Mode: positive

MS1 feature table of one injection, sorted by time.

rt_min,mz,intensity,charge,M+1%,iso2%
0.60,292.001,5.4e3,2,20,-
0.60,341.061,5.2e3,-,-,-
0.60,126.524,4.5e3,-,-,-
0.60,394.984,3.6e3,-,-,-
0.60,94.040,3.5e3,-,-,-
0.60,208.977,3.5e3,-,-,-
0.60,205.021,2.3e4,1,23,13
0.60,374.026,2.2e4,-,-,-
0.60,237.989,2.0e4,-,-,-
0.60,117.519,1.2e4,-,-,-
0.60,108.514,5.5e3,-,-,-
0.60,327.001,4.7e3,-,-,-
0.60,255.997,3.5e3,-,-,-
0.60,375.025,3.4e3,-,-,-
0.61,239.009,7.7e3,-,-,-
0.61,499.028,6.1e3,-,-,-
0.61,280.037,3.2e3,-,-,-
0.61,139.988,3.6e3,-,-,-
0.62,258.943,4.9e3,-,-,-
0.62,347.023,5.8e3,-,-,-
0.62,203.222,5.5e3,1,14,-
0.63,258.946,5.0e3,-,-,-
0.63,213.015,3.1e3,-,-,-
0.63,404.014,4.8e3,-,-,-
0.63,255.942,3.2e3,-,-,-
0.64,142.976,5.0e3,-,-,-
0.64,422.027,4.9e3,-,-,-
0.64,112.978,3.4e3,-,-,-
0.64,257.975,3.2e3,-,-,-
0.64,110.008,1.3e4,-,-,-
0.64,236.070,9.2e3,-,-,-
0.64,229.155,8.7e3,-,-,-
0.66,282.119,1.3e4,1,14,-
0.66,150.076,5.0e3,-,-,-
0.66,277.032,3.2e3,-,-,-
0.67,428.285,3.2e3,1,27,-
0.67,405.208,1.4e4,1,17,4
0.67,290.024,4.0e3,-,-,-
0.67,125.517,3.1e3,-,-,-
0.68,236.992,2.7e4,-,-,-
0.68,232.013,9.7e3,-,-,-
0.68,250.025,5.7e3,-,-,-
0.68,255.003,5.5e3,-,-,-
0.68,297.037,5.4e3,-,-,-
0.68,269.529,5.2e3,-,-,-
0.68,296.028,4.5e3,-,-,-
0.68,158.153,4.2e3,-,-,-
0.68,288.962,3.9e3,-,-,-
0.68,278.020,3.6e3,-,-,-
0.68,227.035,1.2e4,-,-,-
0.68,167.996,7.0e3,-,-,-
0.68,320.030,6.5e3,-,-,-
0.68,297.042,5.6e3,-,-,-
0.68,84.044,5.5e3,-,-,-
0.68,209.024,5.4e3,-,-,-
0.68,229.976,5.0e3,-,-,-
0.68,370.050,4.8e3,1,12,-
0.68,334.114,4.5e3,1,16,-
0.68,366.034,4.2e3,-,-,-
0.68,343.039,4.1e3,-,-,-
0.68,239.050,3.1e3,-,-,-
0.68,320.945,3.1e3,-,-,-
0.69,273.038,1.5e4,-,-,-
0.69,223.029,7.7e3,2,18,-
0.69,257.063,7.4e3,-,-,-
0.69,316.103,3.9e3,-,-,-
0.69,325.005,3.6e3,-,-,-
0.69,198.024,3.3e3,-,-,-
0.70,241.156,6.4e3,-,-,-
0.72,404.015,3.4e3,-,-,-
0.73,227.066,5.3e3,-,-,-
0.73,281.086,4.3e3,-,-,-
0.73,128.951,1.5e4,-,-,-
0.74,218.980,4.2e3,-,-,-
0.75,203.034,1.4e4,-,-,-
0.76,257.975,6.6e3,-,-,-
0.76,255.945,5.7e3,-,-,-
0.76,139.985,3.6e3,-,-,-
0.77,130.016,3.5e3,-,-,-
0.78,236.073,1.2e4,-,-,-
0.79,206.048,1.6e4,1,8,-
0.79,118.122,6.3e3,-,-,-
0.79,258.130,4.7e3,-,-,-
0.79,236.992,3.3e3,-,-,-
0.81,412.980,8.2e3,-,-,-
0.81,397.004,5.3e3,1,25,-
0.81,258.133,4.4e3,-,-,-
0.81,430.990,3.8e3,-,-,-
0.82,298.039,4.9e3,-,-,-
0.82,402.011,3.9e3,-,-,-
0.82,312.542,3.1e3,-,-,-
0.82,346.018,1.3e4,-,-,-
0.82,388.066,8.3e3,-,-,-
0.82,181.025,7.6e3,-,-,-
0.82,345.000,3.9e3,-,-,-
0.82,495.033,3.3e3,1,17,-
0.83,364.064,1.2e4,-,-,-
0.83,203.008,1.1e4,-,-,-
0.83,210.019,8.8e3,1,8,-
0.83,399.003,4.1e3,-,-,-
0.83,135.030,3.6e3,-,-,-
0.83,306.028,3.3e3,2,26,-
0.83,313.051,2.4e4,1,20,16
0.83,264.051,1.9e4,2,21,-
0.83,162.529,1.4e4,2,13,-
0.83,380.995,9.5e3,1,12,-
0.83,196.987,7.4e3,-,-,-
0.83,590.089,5.2e3,1,24,-
0.83,213.510,4.4e3,-,-,-
0.83,464.552,3.2e3,-,-,-
0.84,405.058,1.6e4,1,12,4
0.84,573.098,1.2e4,1,24,-
0.84,347.039,1.2e4,-,-,-
0.84,180.540,7.3e3,-,-,-
0.84,323.544,4.9e3,2,33,-
0.84,625.062,4.7e3,1,33,-
0.84,251.084,9.4e3,1,9,-
0.84,192.007,7.7e3,-,-,-
0.84,527.093,5.3e3,1,22,-
0.84,405.562,3.8e3,-,-,-
0.85,268.060,2.4e4,1,16,-
0.85,373.559,5.1e3,-,-,-
0.85,281.044,3.1e3,-,-,-
0.86,464.096,1.4e4,1,20,-
0.86,283.024,1.2e4,-,-,-
0.86,301.075,3.5e3,-,-,-
0.86,510.104,3.2e3,-,-,-
0.86,562.066,3.2e3,-,-,-
0.86,95.049,2.3e4,1,6,-
0.86,91.054,2.1e4,1,8,-
0.86,118.064,6.5e3,-,-,-
0.87,204.061,9.5e3,-,-,-
0.87,317.997,6.4e3,1,14,-
0.87,401.100,6.3e3,-,-,-
0.87,121.064,5.1e3,-,-,-
0.88,349.984,4.2e3,-,-,-
0.89,230.187,3.2e3,-,-,-
0.90,236.073,1.3e4,-,-,-
0.91,322.076,7.6e3,-,-,-
0.91,344.058,6.7e3,1,18,-
0.92,189.007,8.5e3,-,-,-
0.92,272.960,3.6e3,-,-,-
0.92,360.025,5.8e3,-,-,-
0.92,419.061,3.4e3,-,-,-
0.92,272.956,3.4e3,-,-,-
0.93,132.102,1.5e4,-,-,-
0.93,86.096,1.3e4,1,5,-
0.96,274.965,3.9e3,-,-,-
0.96,236.073,1.6e4,-,-,-
0.96,258.133,3.5e3,-,-,-
0.97,173.000,4.2e3,-,-,-
0.97,239.962,3.1e3,-,-,-
0.97,176.037,1.3e4,-,-,-
0.97,257.975,9.3e3,-,-,-
0.97,298.043,5.0e3,-,-,-
0.97,231.907,3.2e3,-,-,-
1.00,233.046,6.1e3,-,-,-
1.00,301.143,1.2e4,1,11,-
1.00,319.153,7.9e3,-,-,-
1.00,432.239,7.5e3,-,-,-
1.00,360.182,5.4e3,1,16,-
1.00,232.026,3.6e3,-,-,-
1.00,364.140,3.5e3,-,-,-
1.01,86.096,2.3e4,1,6,-
1.01,347.149,1.1e4,1,19,-
1.01,275.090,1.0e4,-,-,-
1.01,300.005,8.2e3,1,16,-
1.01,234.065,8.1e3,-,-,-
1.01,470.185,6.0e3,1,25,-
1.01,200.076,5.8e3,-,-,-
1.01,399.114,5.7e3,1,15,-
1.01,292.083,5.5e3,-,-,-
1.01,229.087,5.5e3,-,-,-
1.01,327.054,5.3e3,-,-,-
1.01,343.065,3.5e3,-,-,-
1.01,385.128,8.7e3,1,24,-
1.01,359.042,6.1e3,-,-,-
1.02,88.951,1.4e4,-,-,-
1.02,77.039,1.3e4,-,-,-
1.02,318.879,1.1e4,-,-,-
1.02,91.055,8.3e3,-,-,-
1.02,424.049,6.0e3,-,-,-
1.02,368.846,5.8e3,-,-,-
1.02,345.070,5.8e3,-,-,-
1.02,216.950,3.6e3,-,-,-
1.04,165.050,5.3e3,-,-,-
1.05,267.056,7.1e3,-,-,-
1.08,258.130,3.8e3,-,-,-
1.09,257.979,1.1e4,-,-,-
1.11,195.963,5.8e3,-,-,-
1.11,159.968,1.5e4,-,-,-
1.13,141.958,2.0e4,-,-,-
1.14,357.082,3.4e3,1,23,-
1.15,236.070,1.9e4,-,-,-
1.16,185.560,3.9e3,-,-,-
1.17,158.962,5.4e3,-,-,-
1.17,236.073,2.0e4,-,-,-
1.18,272.933,4.5e3,-,-,-
1.19,158.028,2.3e4,-,-,-
1.19,239.966,4.5e3,-,-,-
1.20,325.919,3.6e3,-,-,-
1.20,236.992,3.5e3,-,-,-
1.23,158.961,5.5e3,-,-,-
1.24,184.003,3.6e3,-,-,-
1.25,290.086,1.7e4,-,-,-
1.25,151.035,3.7e3,-,-,-
1.25,156.041,3.5e3,-,-,-
1.26,231.907,4.2e3,-,-,-
1.27,257.979,1.3e4,-,-,-
1.28,348.069,1.0e4,1,13,-
1.29,218.148,9.6e3,-,-,-
1.29,215.092,7.2e3,-,-,-
1.31,139.987,4.2e3,-,-,-
1.31,291.964,3.9e3,-,-,-
1.32,308.956,3.6e3,-,-,-
1.33,282.907,3.2e3,-,-,-
1.34,239.966,4.8e3,-,-,-
1.36,110.008,1.6e4,-,-,-
1.36,263.928,3.3e3,-,-,-
1.36,130.967,1.0e4,-,-,-
1.37,236.070,2.2e4,-,-,-
1.37,254.997,4.6e3,-,-,-
1.37,184.001,3.2e3,-,-,-
1.38,257.979,1.3e4,-,-,-
1.38,182.985,3.3e3,-,-,-
1.38,289.926,6.5e3,-,-,-
1.38,357.082,3.6e3,-,-,-
1.43,258.130,4.3e3,-,-,-
1.44,322.054,4.7e3,-,-,-
1.46,135.030,3.3e3,-,-,-
1.46,368.050,3.2e3,-,-,-
1.46,308.046,1.2e4,-,-,-
1.46,309.043,7.7e3,1,13,-
1.47,306.081,1.6e4,-,-,-
1.47,284.099,1.2e4,-,-,-
1.47,193.003,9.3e3,-,-,-
1.47,159.027,1.6e4,-,-,-
1.47,574.161,1.5e4,1,22,5
1.47,237.989,7.0e3,-,-,-
1.47,370.027,6.1e3,-,-,-
1.47,222.040,4.9e3,2,21,-
1.47,422.101,4.2e3,2,42,-
1.47,413.086,4.1e3,-,-,-
1.47,501.006,3.4e3,-,-,-
1.47,216.017,3.4e3,-,-,-
1.47,499.986,3.3e3,-,-,-
1.48,371.051,1.8e4,1,15,-
1.48,412.077,1.6e4,-,-,-
1.48,119.035,1.2e4,-,-,-
1.48,621.119,1.0e4,1,32,8
1.48,269.086,9.6e3,-,-,-
1.48,638.109,8.8e3,1,20,-
1.48,154.021,6.1e3,2,19,-
1.48,337.062,5.3e3,1,24,-
1.48,205.021,5.3e3,-,-,-
1.48,388.040,5.2e3,-,-,-
1.48,369.012,4.5e3,-,-,-
1.48,183.539,3.1e3,-,-,-
1.48,482.997,9.7e3,-,-,-
1.49,229.155,6.2e3,1,14,-
1.49,396.099,4.4e3,1,31,-
1.49,429.067,1.2e4,1,17,4
1.51,236.986,3.2e3,-,-,-
1.52,88.953,2.3e4,-,-,-
1.52,141.000,1.6e4,-,-,-
1.52,198.941,1.5e4,-,-,-
1.52,285.104,1.2e4,-,-,-
1.52,77.039,1.2e4,-,-,-
1.52,88.023,1.1e4,-,-,-
1.52,318.879,9.8e3,-,-,-
1.52,188.919,9.8e3,-,-,-
1.52,100.113,9.0e3,-,-,-
1.52,231.910,8.6e3,-,-,-
1.52,350.834,7.8e3,-,-,-
1.52,280.097,7.1e3,-,-,-
1.52,220.875,7.0e3,-,-,-
1.52,151.035,6.7e3,-,-,-
1.52,368.846,6.0e3,-,-,-
1.52,288.065,5.9e3,-,-,-
1.52,467.025,4.0e3,-,-,-
1.54,272.936,4.2e3,-,-,-
1.55,325.915,3.3e3,-,-,-
1.56,298.042,5.4e3,1,15,-
1.56,239.966,4.2e3,-,-,-
1.56,257.979,1.4e4,-,-,-
1.57,185.559,4.1e3,-,-,-
1.57,325.921,3.3e3,-,-,-
1.57,255.000,4.7e3,-,-,-
1.59,236.070,1.9e4,-,-,-
1.59,254.997,4.4e3,-,-,-
1.60,272.933,4.5e3,-,-,-
1.63,158.961,5.1e3,-,-,-
1.63,239.969,3.9e3,-,-,-
1.64,308.957,3.5e3,-,-,-
1.66,235.049,3.9e3,-,-,-
1.66,189.053,3.5e3,-,-,-
1.66,290.944,1.4e4,-,-,-
1.66,130.016,4.4e3,-,-,-
1.67,325.921,3.3e3,-,-,-
1.67,157.104,5.6e3,-,-,-
1.67,195.962,5.4e3,-,-,-
1.69,357.082,3.8e3,-,-,-
1.70,275.987,3.6e3,-,-,-
1.71,236.073,2.0e4,-,-,-
1.71,274.965,5.4e3,-,-,-
1.71,272.936,4.5e3,-,-,-
1.71,254.997,5.3e3,-,-,-
1.71,263.928,3.5e3,-,-,-
1.72,291.964,4.3e3,-,-,-
1.72,282.907,3.1e3,-,-,-
1.72,203.034,2.3e4,-,-,-
1.72,338.948,4.2e3,-,-,-
1.72,147.989,3.6e3,-,-,-
1.73,257.979,1.4e4,-,-,-
1.74,308.954,3.9e3,-,-,-
1.74,220.023,1.4e4,-,-,-
1.75,187.056,1.5e4,-,-,-
1.75,79.018,1.3e4,-,-,-
1.75,118.123,1.1e4,1,8,-
1.75,108.537,5.5e3,-,-,-
1.75,275.987,3.4e3,-,-,-
1.75,357.076,3.9e3,-,-,-
1.76,204.045,4.7e3,-,-,-
1.76,162.008,6.8e3,-,-,-
1.76,334.026,5.9e3,-,-,-
1.77,293.073,5.5e3,1,14,-
1.77,629.099,3.3e3,1,33,-
1.77,134.117,2.1e4,1,7,-
1.77,262.163,7.2e3,-,-,-
1.77,159.027,4.9e3,-,-,-
1.77,231.907,4.3e3,-,-,-
1.78,275.073,8.8e3,-,-,-
1.78,250.080,4.3e3,-,-,-
1.78,236.989,3.2e3,-,-,-
1.80,920.273,4.3e3,2,94,-
1.80,160.987,1.8e4,-,-,-
1.80,239.966,4.9e3,-,-,-
1.81,236.986,3.5e3,-,-,-
1.81,171.993,3.5e3,-,-,-
1.82,294.043,3.6e3,2,24,-
1.82,272.936,4.6e3,-,-,-
1.83,385.225,4.5e3,2,36,-
1.83,185.558,3.4e3,-,-,-
1.83,246.206,4.9e3,-,-,-
1.84,192.066,1.2e4,1,13,-
1.84,209.091,7.0e3,-,-,-
1.84,146.059,6.9e3,-,-,-
1.84,239.969,4.7e3,-,-,-
1.84,258.133,3.7e3,-,-,-
1.85,258.130,4.1e3,-,-,-
1.85,478.573,3.4e3,2,33,-
1.86,167.012,9.8e3,-,-,-
1.87,668.031,1.8e4,-,-,-
1.87,334.519,1.1e4,-,-,-
1.87,388.010,8.3e3,2,25,-
1.87,652.064,7.3e3,-,-,-
1.87,375.553,6.3e3,2,24,-
1.87,383.011,5.4e3,-,-,-
1.87,675.090,3.7e3,-,-,-
1.87,355.038,2.7e4,2,24,-
1.87,327.061,2.7e4,2,25,-
1.87,112.050,2.5e4,-,-,-
1.87,136.062,1.9e4,-,-,-
1.87,691.063,8.5e3,-,-,-
1.87,338.048,8.4e3,2,30,-
1.87,278.071,8.1e3,2,24,-
1.87,397.014,7.1e3,2,27,-
1.87,346.530,6.5e3,-,-,-
1.87,367.562,4.0e3,2,45,-
1.87,347.047,3.4e3,-,-,-
1.87,380.021,3.1e3,-,-,-
1.88,307.064,6.2e3,-,-,-
1.88,268.103,5.7e3,-,-,-
1.88,405.011,5.1e3,2,59,-
1.88,420.078,4.7e3,-,-,-
1.88,396.006,4.5e3,2,74,-
1.88,330.058,4.3e3,-,-,-
1.88,252.110,3.6e3,-,-,-
1.88,574.126,3.6e3,-,-,-
1.88,335.057,1.2e4,2,27,-
1.88,556.002,1.1e4,1,18,-
1.88,153.041,1.1e4,-,-,-
1.88,518.055,9.0e3,1,16,-
1.88,363.035,7.0e3,2,23,-
1.88,324.059,5.5e3,-,-,-
1.88,574.015,3.6e3,-,-,-
1.88,373.003,3.5e3,-,-,-
1.88,365.019,3.2e3,-,-,-
1.89,479.580,2.4e4,2,38,-
1.89,490.570,5.3e3,2,42,-
1.89,517.531,5.1e3,-,-,-
1.89,124.086,3.7e3,-,-,-
1.89,247.167,3.2e3,-,-,-
1.89,498.553,1.3e4,2,49,-
1.89,707.049,7.6e3,1,24,-
1.89,310.176,6.3e3,-,-,-
1.89,487.576,6.3e3,2,41,-
1.89,490.576,4.6e3,-,-,-
1.89,506.550,4.5e3,2,42,-
1.89,738.371,3.6e3,-,-,-
